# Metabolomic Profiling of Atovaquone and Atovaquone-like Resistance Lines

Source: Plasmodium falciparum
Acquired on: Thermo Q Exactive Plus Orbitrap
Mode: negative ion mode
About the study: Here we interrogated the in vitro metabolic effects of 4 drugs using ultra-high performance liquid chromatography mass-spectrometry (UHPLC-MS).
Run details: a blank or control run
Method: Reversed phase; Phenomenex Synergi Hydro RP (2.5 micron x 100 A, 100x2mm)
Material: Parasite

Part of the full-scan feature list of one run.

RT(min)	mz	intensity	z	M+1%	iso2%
19.23	517.386	7.2e4	-	-	-
19.24	294.219	6.5e4	-	-	-
19.25	379.260	1.6e5	-	-	-
19.25	333.201	1.2e5	-	-	-
19.25	637.454	1.2e5	-	-	-
19.25	406.243	7.4e4	-	-	-
19.25	664.491	6.7e4	-	-	-
19.25	720.518	6.3e4	-	-	-
19.25	268.155	6.1e4	-	-	-
19.25	309.179	6.0e4	-	-	-
19.25	288.218	5.9e4	-	-	-
19.26	634.481	3.9e5	1	41	-
19.26	449.264	3.9e5	1	24	-
19.26	716.534	3.8e5	1	49	12
19.26	415.318	3.7e5	1	22	-
19.26	740.511	2.6e5	1	62	-
19.26	480.344	2.5e5	1	33	-
19.26	723.565	2.3e5	1	44	-
19.26	781.465	2.1e5	1	42	-
19.26	576.402	1.3e5	1	39	-
19.26	632.465	1.0e5	-	-	-
19.26	289.194	8.1e4	-	-	-
19.26	512.480	7.4e4	-	-	-
19.26	721.511	6.8e4	-	-	-
19.26	654.508	6.3e4	-	-	-
19.27	467.186	3.5e5	1	25	-
19.27	593.527	2.7e5	1	40	-
19.27	721.549	2.1e5	1	48	-
19.27	648.460	1.4e5	1	39	-
19.27	592.543	1.4e5	1	38	-
19.27	594.412	1.1e5	1	35	-
19.27	627.532	1.0e5	-	-	-
19.27	649.492	9.8e4	-	-	-
19.27	543.474	9.2e4	-	-	-
19.27	608.537	9.0e4	-	-	-
19.27	554.490	9.0e4	1	43	-
19.27	633.497	8.7e4	-	-	-
19.27	358.280	7.6e4	-	-	-
19.27	688.491	7.5e4	-	-	-
19.27	736.559	6.7e4	-	-	-
19.27	664.455	6.4e4	-	-	-
19.27	683.497	6.0e4	-	-	-
19.28	663.470	1.7e5	1	44	-
19.28	665.523	1.4e5	1	46	-
19.28	430.256	1.3e5	-	-	-
19.28	431.273	9.5e4	-	-	-
19.28	681.518	9.0e4	-	-	-
19.28	463.249	7.0e4	-	-	-
19.28	610.553	6.8e4	-	-	-
19.28	651.507	6.4e4	-	-	-
19.28	647.537	6.2e4	-	-	-
19.28	665.486	5.8e4	-	-	-
19.29	757.510	4.2e5	1	41	11
19.29	716.556	2.7e5	1	38	-
19.29	609.522	2.5e5	1	40	-
19.29	422.295	2.1e5	-	-	-
19.29	666.470	2.0e5	1	42	-
19.29	694.575	1.4e5	1	49	-
19.29	719.534	1.3e5	1	44	-
19.29	553.459	1.1e5	-	-	-
19.29	471.292	1.1e5	-	-	-
19.29	624.460	1.0e5	-	-	-
19.29	646.480	9.3e4	-	-	-
19.29	429.278	8.4e4	-	-	-
19.29	707.497	7.9e4	-	-	-
19.29	616.395	6.7e4	-	-	-
19.29	692.486	6.7e4	-	-	-
19.29	626.548	6.2e4	-	-	-
19.29	652.455	6.0e4	-	-	-
19.29	709.513	5.8e4	-	-	-
19.30	357.276	4.0e5	-	-	-
19.30	667.502	4.0e5	1	41	-
19.30	320.223	2.9e5	1	22	-
19.30	652.492	2.8e5	1	37	-
19.30	675.602	2.5e5	1	44	-
19.30	386.328	1.9e5	-	-	-
19.30	611.538	1.5e5	1	41	-
19.30	663.507	1.4e5	1	48	-
19.30	555.474	1.2e5	1	35	-
19.30	485.432	1.1e5	-	-	-
19.30	583.506	8.7e4	-	-	-
19.30	622.553	8.6e4	-	-	-
19.30	680.486	7.4e4	-	-	-
19.30	331.216	7.2e4	-	-	-
19.30	693.481	6.7e4	-	-	-
19.30	373.234	6.5e4	-	-	-
19.30	297.255	6.0e4	-	-	-
19.30	682.612	5.9e4	-	-	-
19.31	338.234	1.9e5	-	-	-
19.31	730.502	1.9e5	1	44	-
19.31	527.479	1.1e5	-	-	-
19.31	680.595	9.5e4	-	-	-
19.31	362.284	7.4e4	-	-	-
19.32	662.585	2.5e5	1	45	-
19.32	260.187	2.5e5	-	-	-
19.32	362.235	1.8e5	1	23	-
19.32	749.544	9.5e4	-	-	-
19.32	629.169	8.0e4	-	-	-
19.32	392.316	6.5e4	-	-	-
19.33	672.460	1.1e5	1	36	-
